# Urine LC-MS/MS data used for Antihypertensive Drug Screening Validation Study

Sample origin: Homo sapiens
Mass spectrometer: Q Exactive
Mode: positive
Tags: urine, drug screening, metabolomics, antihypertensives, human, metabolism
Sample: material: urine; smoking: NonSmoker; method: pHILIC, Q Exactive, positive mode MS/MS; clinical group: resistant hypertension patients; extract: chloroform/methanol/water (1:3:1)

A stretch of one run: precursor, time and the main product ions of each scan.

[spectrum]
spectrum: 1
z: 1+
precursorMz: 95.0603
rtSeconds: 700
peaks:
95.0601(1.000);
68.0497(0.159);
55.0419(0.027);
54.0343(0.485);
53.9978(0.805)

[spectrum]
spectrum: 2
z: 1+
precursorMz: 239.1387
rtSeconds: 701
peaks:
239.1371(0.424);
193.1324(0.132);
191.8783(0.041);
130.0871(0.247);
110.0598(0.465);
105.0335(0.068);
89.0596(0.038);
84.0810(1.000);
67.0544(0.050);
56.0498(0.064)

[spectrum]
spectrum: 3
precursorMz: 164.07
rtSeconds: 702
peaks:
149.0299(0.055);
147.0464(0.052);
132.1458(0.054);
123.0406(0.087);
118.0348(0.712);
104.0913(0.047);
100.0241(1.000);
78.0986(0.043);
78.0220(0.045);
73.9671(0.049);
63.0203(0.042)

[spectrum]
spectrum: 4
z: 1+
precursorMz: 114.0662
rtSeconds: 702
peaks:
114.0658(1.000);
104.0813(0.023);
86.0710(0.144);
86.0597(0.023);
72.0445(0.019)

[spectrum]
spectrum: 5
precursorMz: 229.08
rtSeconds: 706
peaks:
132.0652(0.127);
86.0597(0.035);
70.0649(1.000);
68.0496(0.030)

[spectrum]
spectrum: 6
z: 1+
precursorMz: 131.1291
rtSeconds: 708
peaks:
131.1287(0.113);
114.1027(0.223);
107.9507(0.160);
97.0757(0.063);
72.0806(1.000);
62.9290(0.161);
60.0559(0.245)

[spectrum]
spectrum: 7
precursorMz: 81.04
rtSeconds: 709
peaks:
60.9300(0.026);
54.0343(1.000);
53.9978(0.267)

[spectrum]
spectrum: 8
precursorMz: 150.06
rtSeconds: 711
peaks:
150.0567(0.039);
133.0318(0.507);
132.0666(0.021);
125.0054(0.119);
122.0600(0.028);
105.0007(1.000);
95.0486(0.038);
81.0336(0.034);
77.0058(0.039);
73.0283(0.118);
62.9900(0.025);
61.0108(0.027);
58.9952(0.104)

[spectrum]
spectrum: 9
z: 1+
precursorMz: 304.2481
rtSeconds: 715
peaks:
263.0729(0.031);
199.1687(0.113);
111.1165(1.000);
83.0851(0.030);
69.0700(0.819);
55.0544(0.114);
53.0025(0.060)

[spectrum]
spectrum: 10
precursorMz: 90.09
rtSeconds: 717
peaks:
90.0913(0.512);
72.0805(1.000);
70.0650(0.118)

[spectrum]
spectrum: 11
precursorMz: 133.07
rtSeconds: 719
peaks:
123.9649(0.021);
109.9492(0.094);
105.0004(0.214);
91.0580(1.000);
90.0553(0.543);
88.0589(0.066);
88.0221(0.089);
87.0631(0.120);
73.0111(0.078);
69.0531(0.076);
64.9273(0.128);
58.9952(0.026)

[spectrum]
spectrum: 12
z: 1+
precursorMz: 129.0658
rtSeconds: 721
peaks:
129.0653(0.186);
83.0607(1.000);
56.0499(0.110)

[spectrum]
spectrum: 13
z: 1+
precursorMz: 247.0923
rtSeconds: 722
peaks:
212.0549(0.095);
206.0712(0.200);
205.0685(0.100);
184.0611(0.083);
166.9453(0.023);
166.0508(0.079);
138.0554(0.217);
130.0502(0.472);
124.0867(0.089);
118.0495(0.213);
101.0232(0.141);
100.0394(0.126);
85.0286(0.022);
84.0810(0.043);
84.0445(1.000);
73.0283(0.119);
72.0445(0.033);
56.0498(0.119);
55.0179(0.093)

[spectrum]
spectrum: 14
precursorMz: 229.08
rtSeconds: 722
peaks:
132.0653(0.110);
86.0597(0.039);
70.0650(1.000);
68.0496(0.022)

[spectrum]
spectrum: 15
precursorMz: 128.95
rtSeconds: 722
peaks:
83.0600(1.000);
56.0499(0.106)

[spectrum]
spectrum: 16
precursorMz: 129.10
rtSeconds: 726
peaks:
83.0600(1.000);
56.0498(0.131)

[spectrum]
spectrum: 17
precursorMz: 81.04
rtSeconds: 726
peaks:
54.0343(1.000);
53.9977(0.157);
51.9890(0.029)

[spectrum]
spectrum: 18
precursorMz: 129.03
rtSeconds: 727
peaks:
83.0600(1.000);
56.0499(0.133)

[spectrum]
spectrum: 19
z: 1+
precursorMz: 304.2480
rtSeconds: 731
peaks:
199.1687(0.100);
172.0600(0.048);
111.1165(1.000);
83.0851(0.032);
69.0701(0.809);
55.0544(0.119);
53.0025(0.057)

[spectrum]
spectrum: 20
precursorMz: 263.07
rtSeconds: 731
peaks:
263.0730(1.000);
239.7987(0.029);
203.1216(0.041);
136.0394(0.060);
132.0767(0.758);
90.0549(0.265);
84.0445(0.022);
82.0865(0.026)

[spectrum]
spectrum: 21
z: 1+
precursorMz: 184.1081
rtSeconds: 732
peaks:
184.1081(0.895);
165.0870(0.040);
161.0289(0.052);
140.1185(0.390);
123.0906(0.311);
119.0190(0.051);
111.0920(0.089);
110.0838(1.000);
110.0609(0.052);
109.0765(0.857);
98.0961(0.072);
96.0247(0.048);
95.0601(0.171);
84.0810(0.057);
82.0653(0.064);
68.0497(0.178)

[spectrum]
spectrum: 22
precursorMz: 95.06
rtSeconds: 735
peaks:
95.0602(1.000);
68.0497(0.164);
57.0754(0.040);
54.0343(0.469);
53.9978(0.833)

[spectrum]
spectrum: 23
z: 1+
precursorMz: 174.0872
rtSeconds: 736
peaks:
174.0878(0.223);
115.0390(0.030);
114.0552(1.000);
86.0597(0.040);
71.0492(0.096);
70.0650(0.455);
69.0335(0.043);
68.0497(0.109);
60.0558(0.040);
53.0023(0.027)

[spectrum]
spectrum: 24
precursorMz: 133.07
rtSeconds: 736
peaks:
116.0533(0.031);
115.0695(0.032);
100.9250(0.027);
91.0583(1.000);
91.0519(0.135);
90.0548(0.557);
63.0583(0.022);
59.0653(0.020)

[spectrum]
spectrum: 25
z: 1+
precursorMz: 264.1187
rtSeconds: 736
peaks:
264.1201(0.660);
132.0768(1.000);
90.0550(0.396);
87.0549(0.023);
73.0284(0.075)

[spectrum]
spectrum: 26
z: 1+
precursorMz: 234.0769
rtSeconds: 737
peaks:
234.0775(1.000);
200.9724(0.033);
187.8831(0.069);
144.9931(0.796);
112.0735(0.162);
98.1265(0.034)

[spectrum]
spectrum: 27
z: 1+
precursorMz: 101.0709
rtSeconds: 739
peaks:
101.0714(0.041);
84.0445(0.930);
64.9105(0.022);
60.0443(0.132);
59.0607(1.000);
56.0500(0.320)

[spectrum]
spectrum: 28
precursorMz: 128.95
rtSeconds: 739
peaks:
83.0600(1.000);
56.0499(0.123)

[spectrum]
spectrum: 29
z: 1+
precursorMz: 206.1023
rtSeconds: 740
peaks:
206.1024(1.000);
188.0910(0.027);
177.8786(0.021);
161.1628(0.021);
160.0966(0.826);
148.0101(0.026);
142.0860(0.201);
132.0436(0.029);
124.0763(0.043);
114.0554(0.109);
82.0653(0.138);
81.0337(0.091);
80.0492(0.124);
79.0545(0.033);
74.0233(0.021);
70.0655(0.045);
68.0498(0.300);
61.0285(0.033);
58.9952(0.032);
56.0498(0.042);
55.0547(0.029);
55.0179(0.024)

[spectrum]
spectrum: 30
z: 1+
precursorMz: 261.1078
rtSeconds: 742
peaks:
261.1077(0.299);
243.0973(0.081);
132.0666(0.085);
129.0654(1.000);
86.0597(0.020);
84.0444(0.037);
83.0600(0.971);
80.9479(0.042);
56.0498(0.093)

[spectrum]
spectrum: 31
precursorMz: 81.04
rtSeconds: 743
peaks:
54.0343(1.000);
53.9977(0.244)

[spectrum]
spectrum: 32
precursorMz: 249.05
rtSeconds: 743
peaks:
249.0536(0.046);
203.0474(1.000);
191.0417(0.059);
162.0219(0.053);
146.0269(0.177);
144.0111(0.052);
116.0167(0.213);
112.0364(0.068);
100.0215(0.715);
86.9895(0.057);
76.0389(0.032);
58.9953(0.614);
57.9876(0.035);
56.0498(0.041)

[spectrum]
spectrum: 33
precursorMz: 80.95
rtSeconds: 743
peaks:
80.9479(0.063);
64.0011(0.034);
54.0343(1.000);
53.9978(0.314)

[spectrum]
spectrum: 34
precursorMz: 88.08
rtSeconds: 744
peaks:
70.0650(1.000);
59.9196(0.028);
58.9643(0.032);
57.0451(0.034)

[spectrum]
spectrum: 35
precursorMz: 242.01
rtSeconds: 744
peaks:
224.9897(0.158);
196.0103(0.117);
176.1874(0.072);
152.9681(0.684);
134.9562(0.300);
124.9725(0.154);
120.0117(0.758);
106.9628(0.064);
90.9670(0.458);
81.9329(0.072);
81.0433(0.058);
78.9673(1.000);
74.0058(0.880)

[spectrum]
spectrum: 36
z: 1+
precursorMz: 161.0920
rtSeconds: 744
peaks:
161.0927(0.418);
144.0654(0.289);
143.0813(0.135);
132.0652(0.053);
114.0554(0.602);
90.0549(1.000);
84.0444(0.116);
76.0269(0.021);
75.9515(0.023);
74.0601(0.033);
73.0283(0.160);
72.0446(0.246);
56.0498(0.035);
55.0179(0.027)

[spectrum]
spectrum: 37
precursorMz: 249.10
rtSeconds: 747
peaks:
232.0696(0.046);
203.0471(1.000);
178.0587(0.063);
162.0219(0.145);
161.0967(0.066);
146.0269(0.230);
116.0166(0.245);
112.0365(0.293);
100.0213(0.743);
86.9895(0.047);
76.0395(0.039);
58.9952(0.604)

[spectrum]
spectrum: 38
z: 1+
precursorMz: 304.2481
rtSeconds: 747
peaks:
199.1682(0.150);
111.1164(1.000);
83.0851(0.033);
69.0701(0.745);
55.0544(0.113);
53.0024(0.067)

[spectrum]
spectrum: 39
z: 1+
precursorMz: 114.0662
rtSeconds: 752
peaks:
114.0658(1.000);
104.0823(0.018);
86.0713(0.117);
86.0605(0.017);
66.9301(0.009)

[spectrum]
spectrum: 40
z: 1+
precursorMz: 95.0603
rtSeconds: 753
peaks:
95.0602(0.692);
68.0497(0.044);
54.0340(0.583);
53.9978(1.000)

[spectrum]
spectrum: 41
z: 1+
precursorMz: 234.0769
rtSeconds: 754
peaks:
234.0778(1.000);
217.1082(0.088);
170.8148(0.044);
144.9931(0.931);
127.8463(0.052);
112.0736(0.209)

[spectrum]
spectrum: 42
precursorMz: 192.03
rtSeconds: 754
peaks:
192.0324(0.103);
146.0602(0.860);
146.0269(1.000);
105.0009(0.097);
100.0215(0.643);
95.0294(0.066);
88.0394(0.316);
86.9896(0.165);
67.0670(0.054);
58.9953(0.730);
53.0760(0.057)

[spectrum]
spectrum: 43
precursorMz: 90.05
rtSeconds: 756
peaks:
72.0805(1.000);
70.0651(0.115);
56.0498(0.022)

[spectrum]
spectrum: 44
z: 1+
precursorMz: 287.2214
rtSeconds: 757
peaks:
111.1164(1.000);
98.0887(0.051);
83.0851(0.063);
69.0701(0.865);
55.0543(0.103);
53.0027(0.055)

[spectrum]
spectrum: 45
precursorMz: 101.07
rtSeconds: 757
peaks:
101.0714(0.055);
60.0443(0.138);
59.0606(1.000)

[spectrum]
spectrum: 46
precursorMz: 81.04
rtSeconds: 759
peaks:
54.0343(1.000);
53.9977(0.243)

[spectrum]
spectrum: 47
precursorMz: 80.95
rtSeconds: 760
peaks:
80.9479(0.199);
55.9488(0.034);
54.0343(1.000);
53.9978(0.306)

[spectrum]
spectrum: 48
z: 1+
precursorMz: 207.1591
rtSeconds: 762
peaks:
165.1151(0.111);
156.0002(0.062);
151.0977(0.072);
133.0859(0.104);
101.0964(0.130);
89.0595(1.000);
57.0701(0.327);
55.0547(0.091);
53.9574(0.043)

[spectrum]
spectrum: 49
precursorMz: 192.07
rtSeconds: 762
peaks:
146.0603(0.049);
146.0268(1.000);
105.0008(0.150);
101.0049(0.047);
100.0214(0.500);
88.0393(0.229);
86.9903(0.145);
85.0740(0.032);
65.8887(0.029);
58.9953(0.759);
57.9875(0.049);
56.0498(0.040)

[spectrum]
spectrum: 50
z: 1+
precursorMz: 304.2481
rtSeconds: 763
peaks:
199.1689(0.112);
164.9301(0.059);
111.1164(1.000);
83.0851(0.038);
69.0701(0.765);
55.0544(0.113);
53.0024(0.052)

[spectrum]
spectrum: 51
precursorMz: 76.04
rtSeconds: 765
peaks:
76.0395(0.083);
59.0729(0.501);
58.0655(1.000);
54.4205(0.047)

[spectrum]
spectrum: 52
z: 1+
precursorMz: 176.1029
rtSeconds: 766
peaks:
176.1030(0.537);
159.0759(0.511);
158.0555(0.110);
134.0802(0.037);
134.0448(0.203);
131.0444(0.174);
130.0980(0.285);
130.0600(0.075);
116.0699(0.082);
116.0450(0.099);
116.0343(0.092);
115.0858(0.039);
113.0706(0.295);
112.0501(0.116);
98.0353(0.072);
88.0394(0.763);
86.0710(0.103);
74.0234(0.291);
71.0493(0.281);
70.0651(1.000);
70.0288(0.034);
60.0560(0.186)

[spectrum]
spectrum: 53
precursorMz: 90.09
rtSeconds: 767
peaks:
90.0913(0.502);
72.0805(1.000);
70.0651(0.100)

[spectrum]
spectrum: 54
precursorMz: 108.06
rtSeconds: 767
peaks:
99.0550(0.032);
81.0448(1.000);
71.9946(0.025);
54.0342(0.025)

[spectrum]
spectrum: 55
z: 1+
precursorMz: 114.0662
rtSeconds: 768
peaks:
114.0658(1.000);
106.0962(0.014);
86.0712(0.106);
86.0597(0.021);
72.0445(0.024)

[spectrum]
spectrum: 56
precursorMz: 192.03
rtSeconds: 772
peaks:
192.0322(0.108);
148.0152(0.065);
146.0268(1.000);
110.9234(0.051);
100.0212(0.560);
88.0393(0.139);
86.9895(0.109);
58.9952(0.855)

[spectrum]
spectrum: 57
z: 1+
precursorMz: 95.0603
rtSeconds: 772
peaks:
95.0601(1.000);
68.0497(0.151);
54.0343(0.469);
53.9978(0.849)

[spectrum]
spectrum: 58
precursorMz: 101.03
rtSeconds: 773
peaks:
73.0395(0.029);
60.0444(0.128);
59.0606(1.000);
55.0296(0.271)

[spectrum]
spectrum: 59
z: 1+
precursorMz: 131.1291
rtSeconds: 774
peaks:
131.1286(0.119);
114.1027(0.200);
107.9505(0.072);
97.0757(0.057);
72.0811(1.000);
62.9294(0.110);
60.0559(0.248)

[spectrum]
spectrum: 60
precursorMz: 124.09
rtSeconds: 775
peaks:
124.0867(1.000);
96.0443(0.154);
83.0600(0.278);
80.0491(0.095);
76.0892(0.071)
